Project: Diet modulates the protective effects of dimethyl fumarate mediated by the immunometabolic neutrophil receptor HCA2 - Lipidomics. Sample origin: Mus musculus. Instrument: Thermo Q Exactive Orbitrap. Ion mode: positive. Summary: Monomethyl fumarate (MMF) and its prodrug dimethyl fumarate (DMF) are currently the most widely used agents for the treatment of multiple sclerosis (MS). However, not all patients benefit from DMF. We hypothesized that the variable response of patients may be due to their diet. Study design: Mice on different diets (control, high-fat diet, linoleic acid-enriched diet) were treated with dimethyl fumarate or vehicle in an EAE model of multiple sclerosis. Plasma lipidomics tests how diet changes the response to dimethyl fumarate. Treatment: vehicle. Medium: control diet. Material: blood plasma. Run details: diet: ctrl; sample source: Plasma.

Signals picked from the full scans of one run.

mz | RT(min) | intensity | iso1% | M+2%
1144.0280 | 23.26 | 2.6e5 | 74 | 35
1065.9814 | 23.26 | 2.6e5 | 68 | 24
1118.0125 | 23.29 | 4.3e5 | 84 | 33
1101.0570 | 23.39 | 1.5e6 | 82 | 29
1106.0123 | 23.39 | 6.9e5 | 76 | 29
1153.0875 | 23.42 | 1.0e6 | 74 | 35
1158.0425 | 23.42 | 4.9e5 | 80 | 31
1127.0725 | 23.44 | 2.0e6 | 78 | 32
1075.0409 | 23.44 | 9.4e5 | 71 | 34
1132.0276 | 23.44 | 8.3e5 | 86 | 32
1079.9966 | 23.44 | 3.7e5 | 79 | 29
874.7884 | 23.46 | 6.3e6 | 58 | -
876.8015 | 23.46 | 4.2e6 | 50 | 16
900.8036 | 23.46 | 3.4e6 | 58 | -
879.7442 | 23.46 | 2.5e6 | 57 | -
902.8178 | 23.46 | 2.5e6 | 52 | 23
905.7597 | 23.46 | 1.3e6 | 61 | -
695.5755 | 23.46 | 1.1e6 | 54 | -
924.8005 | 23.46 | 8.5e5 | - | -
907.7741 | 23.46 | 8.1e5 | - | -
903.7452 | 23.46 | 7.9e5 | 60 | -
849.7762 | 23.46 | 7.3e5 | - | -
882.7624 | 23.46 | 7.1e5 | 38 | 12
926.8192 | 23.46 | 7.1e5 | 59 | -
923.7907 | 23.46 | 5.8e5 | - | -
671.5754 | 23.46 | 5.7e5 | 55 | -
948.8035 | 23.46 | 5.0e5 | - | -
853.7288 | 23.46 | 5.0e5 | 63 | -
714.6202 | 23.46 | 4.8e5 | 57 | -
927.7451 | 23.46 | 4.1e5 | - | -
758.5714 | 23.46 | 4.1e5 | 47 | -
921.7780 | 23.46 | 4.0e5 | - | -
719.5756 | 23.46 | 4.0e5 | 54 | 19
786.6028 | 23.46 | 3.7e5 | 50 | 23
950.8165 | 23.46 | 3.5e5 | 56 | -
929.7598 | 23.46 | 3.4e5 | 62 | -
851.7909 | 23.46 | 3.0e5 | 32 | -
829.8001 | 23.46 | 2.9e5 | 70 | -
782.5714 | 23.46 | 2.7e5 | 46 | -
978.9812 | 23.46 | 2.5e5 | 75 | 28
